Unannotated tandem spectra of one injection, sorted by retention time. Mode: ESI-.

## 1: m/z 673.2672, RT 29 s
intense (>20%): 655.4188 669.1671 671.2442 671.3024 673.2589
moderate (5-20%): 298.1547 325.1773 339.2032 401.8683 555.2250 655.3361 656.4265 671.3207 671.4226

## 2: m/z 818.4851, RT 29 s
intense (>20%): 564.3373
moderate (5-20%): 671.2624
faint (<5%): 565.3091 565.3292 565.3425 655.4224 671.3571 673.2078 673.2662 673.2917 673.3938 673.4266 674.2510 818.4736

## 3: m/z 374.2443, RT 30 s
intense (>20%): 374.2399
faint (<5%): 232.1090

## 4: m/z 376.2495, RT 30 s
intense (>20%): 374.2399
moderate (5-20%): 376.2541

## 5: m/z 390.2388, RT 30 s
intense (>20%): 59.0158 374.2317 376.2432 390.2357
moderate (5-20%): 60.0196
faint (<5%): 175.0105 283.2543 283.2685 289.1591 372.2148 376.2105

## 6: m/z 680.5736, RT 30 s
intense (>20%): 59.0137
moderate (5-20%): 132.9942 680.5815
faint (<5%): 61.9862 112.9866 151.0069 283.2661 305.2177 311.1600 337.1877 353.0366 374.2290 374.2426 417.1858 620.5867

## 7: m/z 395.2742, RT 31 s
intense (>20%): 59.0137 311.1674 311.2939
moderate (5-20%): 79.9547 96.9578 98.9576 112.9866 177.0687 183.0132 259.1642 277.1765 297.2480 310.1669 319.2099 333.1823 337.1825 337.2238 376.2405 377.1704 390.2413 393.1891

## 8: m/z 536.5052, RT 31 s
intense (>20%): 59.0158 237.2232 254.2474 263.2382 280.2659 488.4835 506.4943
moderate (5-20%): 132.9975 150.9982 255.2297 281.2737 283.2614 296.2604 298.2736 417.2030 504.4661 534.8316
faint (<5%): 235.2019 238.2241 256.2341 262.2292 264.2514

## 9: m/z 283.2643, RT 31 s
intense (>20%): 283.2664
faint (<5%): 96.9607 265.2623

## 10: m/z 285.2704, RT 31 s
intense (>20%): 283.2664
moderate (5-20%): 285.2707

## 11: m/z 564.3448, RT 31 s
intense (>20%): 564.3412
faint (<5%): 41.9979 280.2686 536.5004

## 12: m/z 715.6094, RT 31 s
intense (>20%): 283.2664
faint (<5%): 91.0407 284.2677 536.4907

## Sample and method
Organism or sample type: Homo sapiens
MS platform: ABI Sciex 6600 TripleTOF
Material: Cultured cells
Genotype: circLARP2 knockout
Strain: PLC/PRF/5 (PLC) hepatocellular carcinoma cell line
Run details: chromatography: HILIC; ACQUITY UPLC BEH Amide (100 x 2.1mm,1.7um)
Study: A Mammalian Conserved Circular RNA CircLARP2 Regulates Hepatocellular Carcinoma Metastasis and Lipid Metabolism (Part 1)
